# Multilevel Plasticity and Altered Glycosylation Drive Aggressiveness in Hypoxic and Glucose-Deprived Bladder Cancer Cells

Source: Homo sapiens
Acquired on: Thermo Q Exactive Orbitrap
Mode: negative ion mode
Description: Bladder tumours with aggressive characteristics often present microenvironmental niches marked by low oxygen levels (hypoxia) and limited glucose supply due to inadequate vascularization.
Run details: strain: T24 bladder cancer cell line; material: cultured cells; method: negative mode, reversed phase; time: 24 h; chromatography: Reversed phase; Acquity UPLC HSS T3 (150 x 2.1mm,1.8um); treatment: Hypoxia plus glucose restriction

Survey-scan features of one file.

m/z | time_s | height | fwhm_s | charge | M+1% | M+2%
130.9864 | 528 | 4.0e4 | 38 | - | - | -
824.5477 | 528 | 3.9e4 | 61 | - | - | -
791.5671 | 528 | 3.8e4 | 76 | - | - | -
347.1726 | 530 | 3.2e5 | 4 | - | - | -
261.1504 | 530 | 1.1e5 | 5 | - | - | -
117.0198 | 530 | 6.6e4 | 23 | - | - | -
183.0149 | 530 | 5.9e4 | 30 | - | - | -
103.9756 | 530 | 5.4e4 | 53 | - | - | -
182.9300 | 531 | 8.5e4 | 61 | - | - | -
134.0465 | 531 | 8.1e4 | 207 | - | - | -
210.9838 | 531 | 4.6e4 | 157 | - | - | -
181.9893 | 533 | 2.5e5 | 50 | - | - | -
271.2288 | 533 | 2.0e5 | 8 | - | - | -
168.0022 | 533 | 5.6e4 | 72 | - | - | -
534.3219 | 533 | 4.5e4 | 5 | - | - | -
752.5371 | 533 | 4.5e4 | 80 | - | - | -
568.3640 | 534 | 1.1e5 | 7 | - | - | -
182.9639 | 534 | 5.1e4 | 5 | - | - | -
174.0017 | 535 | 2.8e5 | 57 | - | - | -
229.9698 | 535 | 2.1e5 | 50 | - | - | -
295.2287 | 535 | 2.1e5 | 12 | - | - | -
213.9958 | 535 | 1.2e5 | 39 | - | - | -
157.0112 | 535 | 6.5e4 | 130 | - | - | -
184.9925 | 535 | 5.8e4 | 161 | - | - | -
828.5801 | 537 | 9.3e4 | 148 | - | - | -
158.0276 | 537 | 5.3e4 | 44 | - | - | -
248.9611 | 537 | 4.0e4 | 52 | - | - | -
299.2600 | 538 | 2.5e5 | 10 | 1 | 20 | -
803.5672 | 538 | 2.2e5 | 155 | - | - | -
766.5172 | 538 | 1.1e5 | 126 | - | - | -
136.0621 | 539 | 1.8e5 | 134 | - | - | -
121.9432 | 539 | 1.3e5 | 130 | - | - | -
182.9969 | 539 | 9.4e4 | 43 | - | - | -
130.9966 | 539 | 4.7e4 | 18 | - | - | -
844.5338 | 539 | 4.4e4 | 63 | - | - | -
293.1767 | 539 | 4.2e4 | 88 | - | - | -
269.2131 | 541 | 2.8e5 | 7 | 1 | 20 | -
166.9933 | 541 | 1.8e5 | 185 | - | - | -
264.1614 | 541 | 8.4e4 | 25 | - | - | -
283.2288 | 541 | 4.4e4 | 73 | - | - | -
249.1501 | 543 | 1.5e5 | 7 | - | - | -
282.0629 | 543 | 1.1e5 | 39 | - | - | -
263.1660 | 545 | 5.8e5 | 7 | 1 | 17 | -
118.9174 | 545 | 3.9e5 | 60 | - | - | -
258.1507 | 545 | 1.4e5 | 7 | - | - | -
101.9799 | 546 | 8.2e4 | 68 | - | - | -
171.9466 | 548 | 1.2e5 | 54 | - | - | -
109.0511 | 549 | 4.4e5 | 126 | - | - | -
243.8999 | 549 | 2.6e5 | 52 | - | - | -
216.8809 | 549 | 8.4e4 | 53 | - | - | -
263.2025 | 549 | 7.1e4 | 8 | - | - | -
218.8768 | 549 | 4.9e4 | 61 | - | - | -
291.1612 | 549 | 4.7e4 | 68 | - | - | -
775.5351 | 550 | 8.8e4 | 148 | - | - | -
182.0682 | 552 | 2.2e5 | 137 | - | - | -
333.2214 | 552 | 6.7e4 | 12 | - | - | -
251.1332 | 552 | 4.4e4 | 15 | - | - | -
171.8312 | 553 | 5.9e5 | 68 | - | - | -
568.3640 | 553 | 5.3e5 | 8 | 1 | 29 | -
297.2444 | 553 | 3.0e5 | 29 | 1 | 24 | -
213.1862 | 553 | 1.5e5 | 11 | - | - | -
225.1863 | 553 | 1.2e5 | 15 | - | - | -
585.3543 | 553 | 1.1e5 | 8 | - | - | -
245.8953 | 553 | 9.2e4 | 41 | - | - | -
182.9964 | 553 | 6.7e4 | 19 | - | - | -
558.3350 | 553 | 6.5e4 | 7 | - | - | -
190.8428 | 553 | 5.7e4 | 58 | - | - | -
201.9060 | 554 | 7.3e4 | 86 | - | - | -
176.8745 | 554 | 5.9e4 | 33 | - | - | -
192.8403 | 554 | 5.1e4 | 54 | - | - | -
189.8615 | 554 | 4.6e4 | 35 | - | - | -
110.0351 | 554 | 3.9e4 | 16 | - | - | -
790.5658 | 556 | 9.2e4 | 99 | - | - | -
377.2742 | 556 | 6.4e4 | 118 | - | - | -
736.5272 | 556 | 6.4e4 | 98 | - | - | -
147.0306 | 556 | 4.1e4 | 56 | - | - | -
92.9269 | 556 | 4.0e4 | 63 | - | - | -
253.8275 | 556 | 3.9e4 | 22 | - | - | -
173.8286 | 557 | 1.4e5 | 71 | - | - | -
258.8197 | 557 | 4.7e4 | 26 | - | - | -
257.8199 | 558 | 5.7e5 | 26 | - | - | -
259.8170 | 558 | 2.1e5 | 25 | - | - | -
768.5206 | 558 | 7.0e4 | 126 | - | - | -
213.8794 | 558 | 6.9e4 | 26 | - | - | -
257.2130 | 558 | 6.9e4 | 11 | - | - | -
506.3266 | 558 | 6.5e4 | 10 | - | - | -
356.9767 | 558 | 6.5e4 | 139 | - | - | -
717.5235 | 558 | 5.3e4 | 34 | - | - | -
256.8227 | 558 | 4.0e4 | 26 | - | - | -
360.9711 | 560 | 5.4e4 | 135 | - | - | -
219.8456 | 560 | 4.9e4 | 23 | - | - | -
116.9343 | 560 | 3.8e4 | 5 | - | - | -
154.8681 | 561 | 6.4e4 | 42 | - | - | -
112.9794 | 561 | 5.8e4 | 20 | - | - | -
224.8271 | 561 | 5.1e4 | 34 | - | - | -
562.3536 | 561 | 4.4e4 | 5 | - | - | -
358.9737 | 563 | 8.6e4 | 274 | - | - | -
185.0816 | 563 | 4.7e4 | 150 | - | - | -
269.2494 | 564 | 3.9e4 | 38 | - | - | -
390.9379 | 564 | 3.8e4 | 44 | - | - | -
112.9803 | 565 | 6.4e4 | 40 | - | - | -
394.9320 | 565 | 5.2e4 | 53 | - | - | -
256.2370 | 565 | 4.3e4 | 144 | - | - | -
183.0021 | 567 | 1.4e5 | 25 | - | - | -
146.9750 | 567 | 8.7e4 | 20 | - | - | -
392.9350 | 567 | 7.2e4 | 61 | - | - | -
883.5381 | 567 | 5.0e4 | 83 | - | - | -
116.9339 | 567 | 4.1e4 | 15 | - | - | -
155.8651 | 568 | 3.8e5 | 42 | - | - | -
271.2288 | 568 | 3.5e5 | 7 | 1 | 18 | -
745.5534 | 568 | 3.0e5 | 61 | - | - | -
193.8155 | 568 | 1.2e5 | 31 | - | - | -
762.5420 | 568 | 6.6e4 | 56 | 1 | 51 | -
594.3799 | 568 | 5.5e4 | 5 | - | - | -
222.8301 | 568 | 4.9e4 | 31 | - | - | -
196.8112 | 568 | 4.3e4 | 31 | - | - | -
765.5618 | 569 | 6.5e4 | 161 | - | - | -
198.8083 | 569 | 5.8e4 | 31 | - | - | -
172.8422 | 569 | 5.5e4 | 31 | - | - | -
765.5047 | 569 | 5.4e4 | 111 | - | - | -
146.9712 | 569 | 4.6e4 | 23 | - | - | -
275.1662 | 571 | 1.1e5 | 15 | - | - | -
157.8621 | 571 | 7.2e4 | 38 | - | - | -
156.8654 | 571 | 6.0e4 | 50 | - | - | -
109.0398 | 571 | 4.6e4 | 102 | - | - | -
746.5563 | 572 | 1.2e5 | 64 | - | - | -
466.3329 | 572 | 8.9e4 | 8 | - | - | -
372.9894 | 572 | 8.0e4 | 254 | - | - | -
529.2824 | 575 | 3.2e5 | 5 | 1 | 33 | -
299.2601 | 575 | 4.8e4 | 19 | - | - | -
174.8394 | 575 | 4.4e4 | 35 | - | - | -
182.9733 | 576 | 1.4e5 | 34 | - | - | -
112.9774 | 576 | 1.1e5 | 34 | - | - | -
406.9505 | 576 | 8.4e4 | 44 | - | - | -
146.9545 | 576 | 7.5e4 | 35 | - | - | -
414.3238 | 576 | 4.2e4 | 10 | - | - | -
293.1411 | 576 | 3.8e4 | 84 | - | - | -
183.0039 | 578 | 1.3e5 | 7 | - | - | -
370.9924 | 580 | 5.3e4 | 143 | - | - | -
374.9865 | 580 | 5.3e4 | 98 | - | - | -
404.9534 | 580 | 4.8e4 | 40 | - | - | -
146.9596 | 580 | 4.6e4 | 41 | - | - | -
187.0134 | 582 | 5.0e5 | 134 | 1 | 7 | -
112.9910 | 582 | 1.2e5 | 11 | - | - | -
182.9812 | 582 | 9.0e4 | 76 | - | - | -
791.5220 | 582 | 4.5e4 | 118 | - | - | -
103.0027 | 582 | 4.0e4 | 71 | - | - | -
369.2059 | 583 | 2.1e5 | 4 | - | - | -
128.0346 | 583 | 5.0e4 | 152 | - | - | -
134.8879 | 583 | 4.8e4 | 19 | - | - | -
182.9852 | 584 | 2.2e5 | 30 | - | - | -
92.0244 | 586 | 4.0e4 | 123 | - | - | -
239.2022 | 587 | 9.8e4 | 10 | - | - | -
251.2023 | 588 | 1.4e5 | 5 | - | - | -
576.3345 | 590 | 4.8e5 | 8 | 1 | 30 | -
277.2181 | 590 | 3.0e5 | 7 | 1 | 17 | -
549.3154 | 590 | 2.0e5 | 8 | 1 | 35 | 37
552.3691 | 590 | 1.3e5 | 15 | 1 | 30 | -
559.3443 | 590 | 8.3e4 | 8 | 1 | 28 | -
277.1817 | 591 | 1.8e5 | 14 | 1 | 22 | -
182.9967 | 593 | 7.9e4 | 45 | - | - | -
408.9476 | 593 | 5.8e4 | 60 | - | - | -
626.3503 | 594 | 1.2e5 | 5 | - | - | -
183.0029 | 594 | 1.1e5 | 18 | - | - | -
118.8988 | 594 | 4.7e4 | 68 | - | - | -
531.3344 | 595 | 1.3e5 | 5 | - | - | -
182.9227 | 595 | 6.5e4 | 16 | - | - | -
112.9526 | 595 | 5.6e4 | 29 | - | - | -
281.2494 | 595 | 5.2e4 | 138 | - | - | -
134.8521 | 595 | 4.7e4 | 23 | - | - | -
239.0601 | 597 | 5.0e5 | 7 | - | - | -
165.0405 | 597 | 2.1e5 | 8 | - | - | -
223.0287 | 597 | 1.5e5 | 7 | - | - | -
240.0595 | 597 | 6.4e4 | 10 | - | - | -
356.2067 | 597 | 6.3e4 | 8 | - | - | -
455.2257 | 597 | 5.3e4 | 7 | - | - | -
370.2974 | 597 | 5.1e4 | 5 | - | - | -
146.9750 | 597 | 4.7e4 | 61 | - | - | -
307.2056 | 597 | 4.3e4 | 5 | - | - | -
134.9019 | 598 | 9.8e4 | 18 | - | - | -
295.1899 | 599 | 1.6e5 | 7 | - | - | -
312.1803 | 599 | 1.3e5 | 5 | - | - | -
294.9831 | 599 | 5.4e4 | 185 | - | - | -
128.9961 | 602 | 2.1e5 | 128 | - | - | -
182.9766 | 603 | 8.9e4 | 22 | - | - | -
248.0158 | 603 | 6.9e4 | 361 | - | - | -
602.3503 | 605 | 5.0e5 | 5 | 1 | 32 | -
575.3311 | 605 | 2.0e5 | 5 | 1 | 38 | -
419.3028 | 605 | 1.1e5 | 5 | - | - | -
183.0030 | 605 | 9.0e4 | 34 | - | - | -
183.0550 | 605 | 5.8e4 | 61 | - | - | -
113.0174 | 605 | 5.3e4 | 20 | - | - | -
125.8990 | 605 | 4.4e4 | 20 | - | - | -
285.0089 | 606 | 4.9e4 | 83 | - | - | -
133.0134 | 606 | 4.8e4 | 87 | - | - | -
284.2685 | 606 | 4.1e4 | 121 | - | - | -
283.2440 | 608 | 4.0e5 | 5 | - | - | -
363.2109 | 608 | 3.4e5 | 5 | - | - | -
395.2216 | 608 | 2.2e5 | 5 | - | - | -
412.2118 | 608 | 2.1e5 | 5 | - | - | -
230.1401 | 608 | 1.6e5 | 109 | - | - | -
516.4035 | 608 | 1.1e5 | 5 | - | - | -
182.9968 | 608 | 8.0e4 | 39 | - | - | -
366.9857 | 609 | 1.1e5 | 153 | - | - | -
160.9350 | 610 | 2.0e5 | 71 | - | - | -
199.0136 | 610 | 5.8e4 | 150 | - | - | -
144.9023 | 610 | 3.8e4 | 52 | - | - | -
349.2063 | 612 | 9.9e4 | 5 | - | - | -
437.2146 | 612 | 6.5e4 | 9 | - | - | -
297.2444 | 613 | 3.6e5 | 11 | 1 | 21 | -
321.2058 | 613 | 1.4e5 | 5 | - | - | -
338.1960 | 613 | 1.3e5 | 5 | - | - | -
299.2237 | 613 | 6.9e4 | 8 | - | - | -
159.9387 | 613 | 5.4e4 | 65 | - | - | -
360.2404 | 613 | 4.6e4 | 8 | - | - | -
182.9241 | 613 | 4.5e4 | 22 | - | - | -
348.9750 | 613 | 4.4e4 | 131 | - | - | -
375.2764 | 614 | 5.9e5 | 5 | - | - | -
125.8993 | 614 | 4.8e4 | 19 | - | - | -
365.2474 | 616 | 1.6e5 | 5 | - | - | -
529.3189 | 616 | 1.5e5 | 5 | - | - | -
412.3081 | 616 | 1.1e5 | 5 | - | - | -
367.2444 | 616 | 5.7e4 | 5 | - | - | -
134.8885 | 617 | 1.0e5 | 43 | - | - | -
134.8843 | 617 | 9.2e4 | 51 | - | - | -
443.2778 | 617 | 6.9e4 | 102 | - | - | -
524.9617 | 617 | 3.9e4 | 16 | - | - | -
487.2305 | 618 | 1.5e5 | 5 | - | - | -
339.2104 | 618 | 1.5e5 | 5 | - | - | -
371.2216 | 618 | 1.5e5 | 5 | - | - | -
134.9353 | 618 | 8.4e4 | 43 | - | - | -
113.0163 | 618 | 7.2e4 | 50 | - | - | -
112.9539 | 618 | 4.1e4 | 13 | - | - | -
257.9978 | 620 | 3.4e5 | 51 | - | - | -
590.3501 | 620 | 1.5e5 | 5 | - | - | -
273.0212 | 620 | 8.7e4 | 51 | - | - | -
886.5572 | 620 | 4.7e4 | 137 | - | - | -
320.0596 | 621 | 3.8e4 | 75 | - | - | -
628.3659 | 622 | 2.1e5 | 5 | - | - | -
218.1036 | 624 | 7.3e4 | 81 | - | - | -
225.0359 | 625 | 2.3e5 | 52 | - | - | -
134.8511 | 625 | 7.8e4 | 17 | - | - | -
255.0104 | 625 | 4.6e4 | 44 | - | - | -
137.8911 | 626 | 5.5e5 | 95 | - | - | -
139.0063 | 626 | 4.0e5 | 15 | - | - | -
530.4191 | 626 | 3.5e5 | 4 | - | - | -
150.0666 | 626 | 1.2e5 | 183 | - | - | -
134.8859 | 626 | 1.1e5 | 15 | - | - | -
134.8993 | 626 | 1.0e5 | 55 | - | - | -
307.9949 | 626 | 8.4e4 | 48 | - | - | -
362.1946 | 626 | 5.8e4 | 43 | - | - | -
501.9460 | 626 | 5.2e4 | 30 | - | - | -
203.0560 | 626 | 4.0e4 | 83 | - | - | -
134.0352 | 626 | 4.0e4 | 108 | - | - | -
281.0998 | 626 | 3.9e4 | 54 | - | - | -
299.1984 | 628 | 1.1e5 | 74 | - | - | -
291.2338 | 628 | 1.1e5 | 5 | - | - | -
183.0042 | 628 | 7.0e4 | 28 | - | - | -
364.2118 | 628 | 5.5e4 | 5 | - | - | -
161.0576 | 629 | 5.7e4 | 69 | - | - | -
125.8991 | 629 | 5.5e4 | 19 | - | - | -
241.2178 | 630 | 3.3e5 | 7 | - | - | -
142.9232 | 630 | 2.6e5 | 22 | - | - | -
499.9491 | 630 | 5.4e4 | 32 | - | - | -
84.0080 | 630 | 4.0e4 | 38 | - | - | -
139.0063 | 632 | 4.6e5 | 5 | - | - | -
112.9981 | 633 | 1.1e5 | 39 | - | - | -
347.0132 | 633 | 5.4e4 | 12 | - | - | -
268.0059 | 633 | 4.7e4 | 40 | - | - | -
146.0039 | 634 | 4.8e4 | 23 | - | - | -
285.2444 | 634 | 4.6e4 | 19 | - | - | -
299.2600 | 636 | 5.0e4 | 5 | - | - | -
106.0401 | 637 | 1.0e5 | 5 | - | - | -
435.1034 | 639 | 4.3e4 | 5 | - | - | -
112.9725 | 640 | 5.1e4 | 19 | - | - | -
146.0570 | 640 | 4.5e4 | 21 | - | - | -
182.9731 | 640 | 4.4e4 | 16 | - | - | -
150.0416 | 640 | 3.9e4 | 68 | - | - | -
267.2338 | 641 | 4.6e5 | 5 | 1 | 18 | -
146.9592 | 643 | 4.3e4 | 39 | - | - | -
761.5564 | 644 | 5.3e5 | 11 | 1 | 46 | 10
734.5373 | 644 | 2.0e5 | 11 | 1 | 49 | 43
112.9780 | 644 | 1.3e5 | 20 | - | - | -
744.5662 | 644 | 8.3e4 | 12 | - | - | -
160.9734 | 644 | 3.9e4 | 33 | - | - | -
242.1768 | 645 | 1.9e5 | 5 | - | - | -
146.9179 | 645 | 4.0e4 | 27 | - | - | -
125.8991 | 647 | 8.5e4 | 20 | - | - | -
160.0623 | 647 | 4.1e4 | 53 | - | - | -
202.9516 | 648 | 5.8e4 | 11 | - | - | -
118.0076 | 648 | 5.4e4 | 23 | - | - | -
161.8843 | 648 | 4.5e4 | 52 | - | - | -
159.9783 | 648 | 4.4e4 | 35 | - | - | -
248.9528 | 648 | 4.3e4 | 8 | - | - | -
237.0810 | 648 | 4.1e4 | 7 | - | - | -
579.3425 | 649 | 2.8e5 | 4 | - | - | -
196.8530 | 649 | 1.3e5 | 50 | - | - | -
625.3316 | 649 | 1.3e5 | 5 | - | - | -
95.9505 | 649 | 1.1e5 | 5 | - | - | -
136.9961 | 649 | 9.7e4 | 296 | - | - | -
146.0157 | 649 | 8.7e4 | 14 | - | - | -
807.5261 | 650 | 5.9e5 | 5 | 1 | 51 | -
265.1950 | 650 | 3.7e5 | 8 | - | - | -
178.8150 | 650 | 8.4e4 | 18 | - | - | -
176.8170 | 650 | 6.2e4 | 20 | - | - | -
282.0632 | 650 | 4.9e4 | 10 | - | - | -
221.8750 | 650 | 4.1e4 | 29 | - | - | -
402.2193 | 652 | 5.7e5 | 8 | 1 | 25 | -
365.0743 | 652 | 3.0e5 | 8 | - | - | -
553.2870 | 652 | 1.7e5 | 7 | - | - | -
112.9537 | 652 | 7.5e4 | 24 | - | - | -
145.9643 | 652 | 5.3e4 | 8 | - | - | -
79.9556 | 653 | 2.5e5 | 9 | - | - | -
449.1452 | 653 | 2.4e5 | 9 | - | - | -
531.3046 | 653 | 1.7e5 | 7 | - | - | -
266.1767 | 653 | 1.7e5 | 9 | - | - | -
366.1006 | 653 | 1.6e5 | 10 | - | - | -
266.1367 | 653 | 1.6e5 | 9 | - | - | -
95.9506 | 653 | 1.3e5 | 5 | - | - | -
144.9023 | 653 | 7.8e4 | 32 | - | - | -
334.1529 | 653 | 7.7e4 | 10 | - | - | -
389.1876 | 653 | 6.4e4 | 8 | - | - | -
243.8998 | 654 | 3.0e5 | 25 | - | - | -
227.9741 | 654 | 2.8e5 | 62 | - | - | -
242.1770 | 654 | 2.6e5 | 5 | - | - | -
137.9859 | 654 | 2.2e5 | 33 | - | - | -
132.0308 | 654 | 1.6e5 | 336 | - | - | -
371.0924 | 654 | 9.2e4 | 8 | - | - | -
112.9814 | 654 | 7.8e4 | 14 | - | - | -
305.2497 | 656 | 4.8e5 | 5 | 1 | 21 | -
265.1217 | 656 | 4.8e5 | 8 | 1 | 21 | -
544.3298 | 657 | 1.4e5 | 5 | - | - | -
308.1594 | 657 | 5.7e4 | 37 | - | - | -
297.9857 | 657 | 5.0e4 | 69 | - | - | -
331.2653 | 658 | 5.9e5 | 5 | - | - | -
378.9855 | 658 | 5.6e4 | 52 | - | - | -
162.9025 | 660 | 5.7e4 | 43 | - | - | -
141.9324 | 660 | 5.2e4 | 32 | - | - | -
224.8037 | 660 | 4.9e4 | 21 | - | - | -
225.0079 | 660 | 4.2e4 | 38 | - | - | -
167.9029 | 660 | 4.0e4 | 12 | - | - | -
112.9981 | 661 | 2.9e5 | 24 | - | - | -
162.9132 | 661 | 2.8e5 | 46 | - | - | -
235.9886 | 661 | 2.5e5 | 75 | - | - | -
301.2393 | 661 | 2.1e5 | 5 | - | - | -
246.9882 | 661 | 1.1e5 | 79 | - | - | -
98.6152 | 661 | 1.0e5 | 11 | - | - | -
161.0576 | 661 | 7.2e4 | 34 | - | - | -
163.9114 | 661 | 6.7e4 | 20 | - | - | -
98.6133 | 661 | 5.7e4 | 11 | - | - | -
362.1945 | 661 | 4.6e4 | 21 | - | - | -
201.9062 | 661 | 4.4e4 | 18 | - | - | -
296.0454 | 661 | 4.4e4 | 12 | - | - | -
98.7266 | 661 | 4.1e4 | 9 | - | - | -
112.9879 | 662 | 1.3e5 | 42 | - | - | -
138.8893 | 662 | 1.3e5 | 97 | - | - | -
340.2118 | 662 | 1.1e5 | 5 | - | - | -
146.0167 | 662 | 8.8e4 | 29 | - | - | -
200.0618 | 662 | 8.7e4 | 70 | - | - | -
439.2300 | 662 | 6.6e4 | 7 | - | - | -
146.9711 | 662 | 5.2e4 | 38 | - | - | -
198.8506 | 662 | 4.9e4 | 22 | - | - | -
248.9502 | 662 | 4.6e4 | 17 | - | - | -
160.9351 | 662 | 4.5e4 | 24 | - | - | -
183.0041 | 662 | 3.8e4 | 12 | - | - | -
112.9888 | 664 | 1.2e5 | 81 | - | - | -
125.8992 | 664 | 1.1e5 | 22 | - | - | -
262.0101 | 664 | 7.9e4 | 165 | - | - | -
181.0174 | 664 | 3.9e4 | 8 | - | - | -
200.0557 | 664 | 3.9e4 | 25 | - | - | -
253.0761 | 665 | 8.2e4 | 60 | - | - | -
203.8186 | 665 | 5.1e4 | 49 | - | - | -
145.0262 | 666 | 7.9e4 | 308 | - | - | -
848.5881 | 666 | 7.3e4 | 62 | - | - | -
113.0175 | 668 | 9.7e4 | 39 | - | - | -
159.9784 | 668 | 5.2e4 | 32 | - | - | -
468.9738 | 668 | 4.1e4 | 9 | - | - | -
247.9891 | 668 | 3.9e4 | 16 | - | - | -
146.0041 | 669 | 1.8e5 | 32 | - | - | -
134.8897 | 669 | 1.1e5 | 21 | - | - | -
136.8980 | 669 | 1.0e5 | 50 | - | - | -
146.9604 | 669 | 9.9e4 | 20 | - | - | -
146.9713 | 669 | 9.4e4 | 18 | - | - | -
146.9564 | 669 | 9.0e4 | 42 | - | - | -
598.5186 | 669 | 8.1e4 | 26 | - | - | -
118.0114 | 669 | 7.5e4 | 13 | - | - | -
141.9287 | 669 | 6.7e4 | 18 | - | - | -
141.9132 | 669 | 6.5e4 | 16 | - | - | -
146.0199 | 670 | 1.6e5 | 26 | - | - | -
134.8886 | 670 | 1.1e5 | 33 | - | - | -
125.8994 | 670 | 1.0e5 | 20 | - | - | -
146.9592 | 670 | 9.0e4 | 45 | - | - | -
146.9750 | 670 | 8.4e4 | 41 | - | - | -
174.0418 | 670 | 8.3e4 | 273 | - | - | -
285.9930 | 670 | 7.7e4 | 123 | - | - | -
141.9325 | 670 | 6.7e4 | 24 | - | - | -
152.0018 | 670 | 5.7e4 | 45 | - | - | -
158.8705 | 670 | 5.5e4 | 42 | - | - | -
248.9961 | 670 | 5.5e4 | 33 | - | - | -
362.2562 | 670 | 4.9e4 | 7 | - | - | -
